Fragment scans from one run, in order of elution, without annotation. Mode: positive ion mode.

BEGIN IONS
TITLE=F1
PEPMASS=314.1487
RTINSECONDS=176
89.0405 5
91.0551 9
93.0696 11
103.0541 25
104.0545 2
106.0406 2
117.0328 40
121.0654 100
122.0669 10
123.0082 2
124.1117 4
134.0367 3
136.0491 4
145.0285 100
146.0342 12
148.0495 2
149.0594 20
150.0688 1
151.0690 1
163.0417 3
164.0417 3
177.0559 52
178.0575 5
193.0788 2
197.0892 1
204.0663 4
205.0808 1
237.0841 2
239.0807 2
249.0388 2
270.2876 1
271.2789 2
276.2831 2
306.2186 1
END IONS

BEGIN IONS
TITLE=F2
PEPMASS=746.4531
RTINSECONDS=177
97.0291 4
104.1057 13
109.0999 2
113.0600 100
114.0631 5
115.0430 3
119.0855 3
121.1010 5
124.1150 3
127.0402 4
131.0845 3
133.1002 2
137.0944 2
139.0770 2
141.0542 15
142.0628 8
143.0704 4
159.1159 2
187.1493 3
201.1365 4
209.1182 5
227.1779 2
233.1563 2
277.1835 25
278.1825 7
283.2114 2
301.2189 2
327.2358 2
345.2421 84
346.2456 15
347.2598 16
348.2668 4
363.2490 3
364.2585 2
406.3299 25
407.3343 11
END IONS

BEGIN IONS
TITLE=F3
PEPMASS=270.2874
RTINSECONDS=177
91.0542 48
98.9738 100
105.0694 65
107.0803 48
116.9894 58
124.1135 54
131.0904 46
145.1004 51
146.9997 39
157.1068 37
158.9893 29
END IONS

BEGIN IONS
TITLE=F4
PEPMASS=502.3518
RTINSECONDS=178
95.0854 10
107.0904 15
109.0981 11
110.0912 15
115.0506 7
124.1143 100
125.1131 12
127.1115 9
131.0489 11
133.1002 15
145.0290 14
146.0724 8
149.1295 17
177.0529 35
198.1184 10
223.1798 9
235.2219 8
259.0837 7
292.1110 14
312.1410 10
321.0902 13
322.1277 8
322.2857 9
326.1473 11
340.2798 74
341.2862 13
384.1710 10
429.6739 10
460.7118 10
464.3534 8
482.3823 40
483.3830 13
484.3767 12
498.2696 8
499.2201 9
500.3861 31
END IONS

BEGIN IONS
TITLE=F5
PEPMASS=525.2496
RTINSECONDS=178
93.0702 5
105.0714 4
107.0869 5
109.1016 5
110.0970 16
111.0948 5
124.1124 16
201.0412 5
203.0552 14
245.0654 10
261.1693 4
271.0457 4
289.0537 100
290.0598 17
317.0858 41
318.0883 9
342.2373 9
344.2469 5
345.2392 30
346.2527 4
347.2564 5
360.2497 7
362.2811 4
363.2450 6
437.2501 4
441.2340 7
455.2636 13
456.2527 4
465.2681 4
481.2416 12
483.2580 18
507.2378 5
509.2375 8
510.2419 5
523.2793 26
523.6322 4
END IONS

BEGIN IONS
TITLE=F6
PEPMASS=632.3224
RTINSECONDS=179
91.0546 2
93.0688 3
96.0802 14
124.1128 100
125.1153 5
147.0455 6
324.2154 2
327.1450 1
450.2466 1
468.2592 21
469.2630 6
494.2669 1
END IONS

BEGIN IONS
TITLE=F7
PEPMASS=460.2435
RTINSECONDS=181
91.0563 15
93.0698 21
107.0846 11
110.0949 100
111.0990 9
116.0604 8
117.0652 8
119.0854 12
124.1130 30
125.1168 11
126.0910 6
128.1062 20
133.0977 8
142.1244 27
145.1013 8
151.0397 7
187.1410 7
215.0837 14
230.1180 8
238.1466 7
239.1422 6
252.1519 7
260.1499 5
268.1916 7
269.1877 10
273.2146 7
283.2085 5
295.1517 10
324.6753 8
373.1190 12
378.2509 15
418.1687 6
426.3062 7
444.1837 11
444.3081 22
458.3264 66
END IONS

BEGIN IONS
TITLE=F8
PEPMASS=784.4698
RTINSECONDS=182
91.0533 1
93.0698 3
95.0835 1
96.0804 10
97.0275 2
121.1029 2
124.1136 100
125.1165 9
127.0386 2
140.1077 4
142.1237 39
143.1260 4
145.0492 1
238.1441 15
239.1512 6
374.2698 4
424.3206 3
442.3301 39
443.3329 12
444.3449 22
445.3481 7
460.3416 28
461.3450 9
462.3473 1
622.3931 2
END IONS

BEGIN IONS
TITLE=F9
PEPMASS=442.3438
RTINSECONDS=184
91.0530 4
93.0689 7
110.0982 6
124.1123 52
125.1172 5
138.0932 3
142.1231 100
143.1275 10
238.1437 26
239.1544 13
240.1513 4
308.1881 8
END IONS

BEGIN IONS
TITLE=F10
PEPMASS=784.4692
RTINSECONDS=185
91.0543 3
93.0710 3
95.0862 1
96.0805 7
97.0286 2
121.1025 1
124.1131 100
125.1150 9
127.0396 2
140.1089 3
142.1235 26
143.1261 3
145.0471 3
238.1462 19
239.1522 7
240.1505 1
306.1985 1
344.2522 3
356.2573 1
374.2683 12
375.2758 3
424.3169 4
425.3297 2
442.3309 72
443.3315 24
444.3445 36
445.3493 12
446.3471 1
460.3407 50
461.3434 17
462.3471 2
622.3997 4
623.4017 3
END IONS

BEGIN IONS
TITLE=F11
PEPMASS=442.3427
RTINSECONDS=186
91.0573 12
93.0683 27
105.0671 15
110.0956 40
124.1124 100
125.1222 15
138.0905 7
139.0939 9
142.1239 60
143.1272 10
177.0595 10
223.1463 9
224.1581 7
238.1416 23
239.1497 31
249.1031 7
278.1329 13
291.1602 7
308.1816 30
311.1000 7
321.1133 9
338.1052 6
368.1065 9
369.1102 7
370.1172 11
386.1917 8
424.3177 7
428.3064 8
440.2033 10
440.2981 11
END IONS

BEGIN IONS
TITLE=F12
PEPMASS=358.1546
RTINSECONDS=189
91.0560 22
93.0689 20
95.0645 10
110.0962 40
124.1132 27
125.0560 9
137.0599 15
203.0509 10
207.0824 18
219.0803 18
221.0518 15
231.0457 100
232.0437 18
235.0804 14
246.0666 16
247.0732 24
248.0773 14
249.0831 18
261.0493 18
262.0610 16
264.0779 19
265.0829 15
274.0596 12
275.0742 14
277.0863 15
279.1077 20
281.0916 13
293.0776 17
307.1064 19
351.6669 15
END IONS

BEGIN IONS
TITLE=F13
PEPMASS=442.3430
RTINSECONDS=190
91.0551 5
93.0703 7
96.0797 4
124.1119 78
125.1188 9
142.1231 100
143.1268 10
238.1445 35
239.1503 26
405.0945 4
END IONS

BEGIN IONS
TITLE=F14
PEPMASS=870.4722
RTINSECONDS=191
91.0537 2
93.0682 3
96.0802 8
121.1016 2
124.1140 67
125.1151 4
127.0406 1
140.1091 3
142.1235 16
143.1284 1
231.0502 2
238.1441 10
239.1513 5
356.2577 1
374.2704 6
375.2743 2
424.3204 4
425.3247 1
442.3301 100
443.3323 27
444.3430 24
445.3487 7
446.3477 1
460.3410 30
461.3454 8
462.3431 2
552.2197 1
708.4048 2
826.4531 2
END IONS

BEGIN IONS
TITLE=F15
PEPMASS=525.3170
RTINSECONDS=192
124.1126 28
151.0690 4
183.1156 6
203.0537 31
205.0672 5
214.0566 7
217.1198 5
275.1979 44
276.2047 4
277.1748 3
305.0856 4
342.2224 10
343.2214 7
344.2255 5
345.2392 100
346.2509 18
347.2598 15
349.0843 5
364.2842 4
366.3032 17
399.1303 4
419.2070 6
461.3550 6
483.2638 4
521.2712 7
522.2836 11
523.2919 30
END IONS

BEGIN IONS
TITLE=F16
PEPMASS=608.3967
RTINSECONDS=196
93.0392 8
95.0589 4
110.0623 81
111.0691 6
121.0662 6
124.0755 10
142.0807 4
149.0822 4
160.0753 5
199.0917 7
202.9974 9
217.0236 5
224.0618 7
242.9821 7
244.9887 12
246.9889 4
275.1371 7
286.9398 8
288.9706 100
289.9713 5
341.0949 6
343.1327 5
344.1217 5
345.1382 25
347.1516 8
360.1462 8
410.0250 5
410.1898 6
428.1909 41
429.1935 10
562.0932 5
565.1304 5
567.1426 8
591.1121 5
604.2504 5
605.0714 12
END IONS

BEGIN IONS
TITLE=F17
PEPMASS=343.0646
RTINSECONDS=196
117.9856 4
124.0769 11
132.0536 5
137.0191 3
148.9791 3
150.9892 100
151.9890 19
160.0074 15
235.9269 3
276.9657 5
341.1547 4
END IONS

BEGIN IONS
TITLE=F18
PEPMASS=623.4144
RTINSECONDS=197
96.0527 1
124.0769 10
142.0816 3
238.0766 1
245.8678 1
269.8626 2
287.8658 1
289.8590 2
290.8478 1
331.8586 2
351.8606 2
393.8569 4
413.8580 2
415.8532 2
442.2033 5
443.2072 2
444.2168 6
445.2190 2
455.8542 3
460.2049 3
475.8556 3
477.8514 6
539.8475 16
540.8461 1
557.8536 5
621.8493 100
END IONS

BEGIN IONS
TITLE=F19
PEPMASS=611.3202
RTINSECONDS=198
202.9938 2
226.9888 1
244.9929 7
270.9647 1
275.1188 3
277.0997 2
286.9541 3
288.9709 100
289.9727 10
290.9739 3
345.1392 38
346.1414 9
347.1519 3
363.1460 2
567.1494 6
568.1486 2
END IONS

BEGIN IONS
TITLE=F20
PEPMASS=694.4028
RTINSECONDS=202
91.0536 3
93.0671 5
105.0739 5
107.0507 4
110.0959 74
111.1027 5
121.0999 3
124.1104 3
126.0960 6
127.0409 8
128.1062 6
147.1126 3
156.1145 3
159.1136 5
160.0798 4
161.0598 3
177.0596 4
224.1270 18
225.1472 4
269.1320 3
330.2336 3
353.1343 3
358.2759 3
360.2476 7
361.2595 3
388.1573 3
410.3073 4
411.3003 4
428.3141 100
429.3122 31
430.3302 18
432.3345 4
440.2167 3
571.2040 3
581.8133 4
607.3187 3
END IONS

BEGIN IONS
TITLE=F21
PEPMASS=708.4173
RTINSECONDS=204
93.0693 1
96.0803 6
124.1138 49
125.1164 4
140.1078 2
142.1235 16
143.1255 1
238.1449 9
239.1524 4
374.2676 2
424.3204 1
442.3320 100
443.3334 25
444.3435 19
445.3500 5
460.3424 12
461.3476 4
622.3945 1
664.4075 2
END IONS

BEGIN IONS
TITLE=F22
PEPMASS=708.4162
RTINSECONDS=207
91.0558 1
93.0679 4
95.0838 1
96.0803 12
119.0879 1
121.1009 1
124.1131 100
125.1156 10
140.1081 5
142.1230 31
143.1279 4
238.1452 15
239.1505 5
288.1951 1
344.2641 1
363.0940 2
364.0898 1
365.1075 3
374.2645 3
375.2773 1
424.3233 2
425.3317 2
440.3102 1
442.3309 54
443.3331 15
444.3449 35
445.3485 12
446.3524 2
460.3428 14
461.3488 3
622.4037 3
664.4066 4
665.4019 2
705.8565 2
706.3559 2
706.8692 1
END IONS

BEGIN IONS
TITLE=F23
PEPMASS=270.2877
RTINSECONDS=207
91.0542 100
93.0687 32
105.0722 31
119.0850 58
133.1027 50
142.0793 38
143.0864 26
147.1125 47
157.1015 50
158.1070 26
165.0721 38
171.1188 36
228.1824 25
252.1937 21
266.2114 43
END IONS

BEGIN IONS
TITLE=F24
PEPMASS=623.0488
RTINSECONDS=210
125.9893 6
191.9578 4
243.9481 4
245.9373 8
246.9227 9
247.9346 9
248.9801 5
267.9417 7
269.9392 8
274.9334 11
287.9488 8
288.9339 6
289.9438 12
290.9307 7
291.9383 8
292.9252 6
309.9467 6
311.9484 7
329.9640 9
331.9554 21
333.9465 6
349.9679 4
351.9602 12
352.9460 7
373.9688 6
393.9720 27
413.9805 18
415.9714 16
455.9853 20
457.9806 6
475.9905 21
477.9918 38
478.9817 8
540.0027 100
541.0090 10
558.0133 39
END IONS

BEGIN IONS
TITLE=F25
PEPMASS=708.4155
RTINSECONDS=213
91.0503 2
94.0692 2
96.0799 13
97.0876 2
105.0121 4
120.0847 2
124.1128 100
125.1140 7
140.1080 2
141.1057 2
147.1165 2
171.1168 1
222.0797 1
223.1610 3
231.0518 2
269.2192 1
304.1848 2
347.0949 3
362.2635 1
365.1086 3
372.2885 43
373.2923 16
374.2715 23
375.2762 6
376.2858 3
424.3206 10
425.3196 4
440.3182 3
442.3324 27
443.3353 7
444.3490 6
445.3477 3
446.3579 2
622.0405 2
623.3994 2
691.4043 1
END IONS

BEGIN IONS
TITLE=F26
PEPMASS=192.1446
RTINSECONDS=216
91.0544 44
92.0579 5
100.0730 1
109.0613 4
118.0667 5
119.0487 100
120.0538 11
160.0451 2
END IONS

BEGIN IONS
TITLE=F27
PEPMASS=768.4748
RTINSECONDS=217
96.0787 15
105.0188 7
109.0250 3
124.1134 100
125.1137 6
153.1335 5
159.1184 4
165.0962 6
171.0921 3
177.0504 6
185.1392 6
223.1554 12
238.1450 4
287.1232 4
289.2193 6
292.2076 5
297.1240 6
323.0913 7
358.2739 5
386.6602 7
426.3375 46
427.3394 13
428.3502 24
429.3591 7
430.3705 8
444.3344 33
445.3504 12
446.3630 5
685.3704 5
727.3898 10
766.4021 4
END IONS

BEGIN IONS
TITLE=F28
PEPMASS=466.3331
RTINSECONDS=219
107.0862 4
145.1012 3
157.1027 3
158.0823 6
159.1183 3
185.1311 3
197.1333 3
199.1493 8
209.1345 16
210.1372 3
211.1500 7
213.1647 14
214.1692 2
223.1485 4
225.1641 6
227.1499 14
228.1530 3
229.1613 3
237.1658 3
239.1815 3
241.1899 5
243.1751 3
293.2270 5
295.2345 6
309.2545 3
318.2100 2
319.2432 36
320.2460 11
337.2538 73
338.2574 22
339.2617 3
355.2625 3
412.2853 100
413.2879 30
414.2939 5
430.2928 6
END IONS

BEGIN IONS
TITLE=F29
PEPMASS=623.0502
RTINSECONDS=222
125.9917 5
186.9604 4
204.9727 5
243.9419 5
245.9379 8
247.9343 6
267.9442 8
269.9390 10
274.9304 9
287.9516 9
289.9424 11
290.9292 8
291.9396 6
309.9563 6
329.9598 8
331.9542 17
333.9494 6
349.9670 4
351.9609 11
352.9478 5
353.9553 4
373.9637 5
391.9730 4
393.9709 17
395.9671 4
413.9777 17
415.9705 11
455.9848 19
457.9811 5
475.9950 21
477.9904 33
478.9847 7
540.0055 100
541.0066 15
558.0146 29
559.0162 6
END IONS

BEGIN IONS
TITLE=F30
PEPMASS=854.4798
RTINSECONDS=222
93.0664 3
96.0807 14
97.0311 3
109.1017 2
124.1131 100
125.1146 5
145.0426 3
187.1488 2
201.0103 4
215.1374 2
217.1268 2
223.1648 3
245.1411 3
261.0226 2
265.0990 3
279.0331 5
289.2094 3
290.2076 4
292.2262 3
358.2824 5
360.2869 3
363.0851 3
365.1049 6
407.1174 2
426.3356 50
427.3378 22
428.3514 34
429.3621 9
430.3613 6
431.3629 2
444.3452 21
445.3547 2
446.3524 6
465.2246 3
511.1632 4
834.3892 3
END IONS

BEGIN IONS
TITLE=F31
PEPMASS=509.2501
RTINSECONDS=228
124.1156 1
203.0483 1
245.0621 11
271.0465 1
287.0432 5
289.0547 100
290.0582 12
291.0568 3
465.2441 2
506.3570 1
507.2952 2
END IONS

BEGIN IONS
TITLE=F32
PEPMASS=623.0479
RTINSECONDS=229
186.9661 4
206.9699 7
227.9269 7
245.9376 7
247.9374 9
267.9443 8
269.9398 11
274.9352 8
287.9501 9
288.9293 7
289.9451 13
290.9290 9
291.9438 5
308.0689 5
309.9549 7
311.9460 5
325.1038 5
329.9606 5
331.9551 21
349.9640 6
351.0877 10
351.9628 11
353.2270 6
373.9659 5
391.9784 5
393.9729 23
413.9753 13
415.9712 13
455.9886 25
457.9788 7
475.9905 25
477.9916 28
478.9877 5
540.0052 100
541.0095 14
558.0118 33
END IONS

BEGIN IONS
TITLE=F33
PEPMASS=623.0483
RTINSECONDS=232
125.9919 6
186.9646 4
204.9696 6
212.9165 4
227.9329 5
229.9229 4
245.9385 8
246.9203 6
267.9392 5
269.9404 7
274.9362 6
287.9480 9
288.9403 5
289.9446 9
290.9286 8
291.9408 5
311.9523 7
329.9601 8
331.9554 20
349.9637 5
351.9608 13
353.9587 5
371.9684 4
373.9652 8
393.9730 20
395.9721 5
411.9764 6
413.9789 16
415.9730 15
455.9868 19
475.9918 19
477.9915 42
478.9829 6
540.0045 100
541.0087 14
558.0156 38
END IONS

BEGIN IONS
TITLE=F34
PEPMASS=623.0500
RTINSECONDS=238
125.9911 4
186.9648 4
204.9743 4
243.9417 4
245.9406 10
247.9350 7
248.9168 7
254.9274 4
267.9465 4
269.9398 8
274.9360 6
287.9512 6
289.9472 13
290.9310 5
291.9424 4
309.9523 7
311.9491 7
329.9593 6
331.9544 17
333.9507 5
349.9615 4
351.9636 8
353.9567 5
393.9721 21
395.9741 4
411.9845 4
413.9775 12
415.9715 14
455.9882 14
457.9849 7
475.9937 14
477.9898 29
478.9913 4
540.0046 100
541.0110 11
558.0167 37
END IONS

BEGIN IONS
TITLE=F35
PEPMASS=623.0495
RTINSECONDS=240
125.9930 5
186.9631 4
204.9748 5
243.9447 4
245.9364 6
246.9224 6
247.9329 7
267.9427 10
269.9394 8
285.9546 4
287.9502 7
288.9442 4
289.9474 12
290.9303 7
291.9399 8
309.9567 5
311.9529 5
329.9592 7
331.9542 18
349.9621 5
351.9610 12
353.9545 6
373.9649 6
393.9703 22
413.9793 13
415.9703 18
416.9539 4
455.9880 17
457.9865 7
475.9911 20
477.9893 32
478.9849 5
540.0049 100
541.0100 11
558.0133 35
559.0184 6
END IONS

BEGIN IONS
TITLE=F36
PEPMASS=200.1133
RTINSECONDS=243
106.0640 16
107.0705 5
108.0509 8
109.0536 100
110.0570 7
183.1036 4
185.0810 15
END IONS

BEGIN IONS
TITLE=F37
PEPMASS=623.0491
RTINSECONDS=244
125.9903 9
204.9713 5
243.9396 4
245.9398 7
246.9245 4
247.9315 5
248.9743 6
267.9438 8
269.9389 7
274.9340 5
287.9485 7
288.9426 4
289.9411 12
290.9300 8
291.9395 6
309.9547 6
311.9533 4
329.9567 7
331.9556 14
333.9483 5
349.9670 6
351.9585 12
373.9638 4
391.9744 4
393.9711 24
411.9795 5
413.9753 12
415.9706 13
455.9890 17
457.9814 4
475.9922 22
477.9906 32
478.9789 4
540.0046 100
541.0075 11
558.0151 39
END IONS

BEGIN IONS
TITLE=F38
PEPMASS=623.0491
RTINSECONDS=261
125.9901 7
186.9643 5
204.9756 6
243.9433 5
245.9406 9
247.9367 6
267.9407 7
269.9395 8
274.9322 5
287.9507 8
288.9316 7
289.9448 8
290.9287 12
291.9462 5
309.9520 7
311.9518 7
329.9605 12
331.9536 23
333.9533 6
349.9674 5
351.9633 12
352.9443 5
391.9767 6
393.9721 21
411.9840 5
413.9784 16
415.9728 14
455.9884 23
457.9775 7
475.9895 22
477.9892 42
478.9931 8
540.0023 100
541.0010 16
558.0104 38
559.0226 6
END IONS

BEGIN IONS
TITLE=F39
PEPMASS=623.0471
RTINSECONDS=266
125.9945 5
212.9185 6
245.9384 7
247.9328 8
267.9417 11
269.9380 8
274.9336 6
285.9503 4
287.9495 6
288.9348 5
289.9465 10
290.9337 8
292.9284 4
309.9583 4
311.9474 6
329.9581 5
331.9565 17
333.9488 4
334.9355 4
351.9607 12
353.9565 8
371.9672 5
373.9618 8
391.9755 4
393.9712 26
395.9674 4
413.9762 15
415.9745 13
416.9566 5
455.9868 20
457.9829 5
475.9913 18
477.9906 36
540.0055 100
541.0089 13
558.0146 35
END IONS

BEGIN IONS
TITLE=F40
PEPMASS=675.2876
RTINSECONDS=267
277.1098 13
338.1883 12
400.1549 11
496.1988 9
497.1873 40
498.1792 20
499.1773 18
511.2000 8
523.2407 12
538.1802 12
543.8880 13
546.1759 9
555.1913 12
556.1908 11
557.1992 30
558.1974 14
570.2064 9
572.2387 11
613.3959 12
616.2050 16
630.2352 8
631.2413 11
643.2378 92
644.2441 100
645.0063 10
645.2446 97
646.2407 33
647.2485 8
657.2547 80
658.2559 64
659.2540 32
660.2434 16
661.2385 11
END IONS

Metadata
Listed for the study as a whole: Solanum lycopersicum, Capsicum annuum, Solanum umbelliferum
Mass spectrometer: micrOTOF-Q II
Extract: ethyl acetate:methanol:water 2:2:1
Material: stem
Data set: 3D Nightshades MTQ
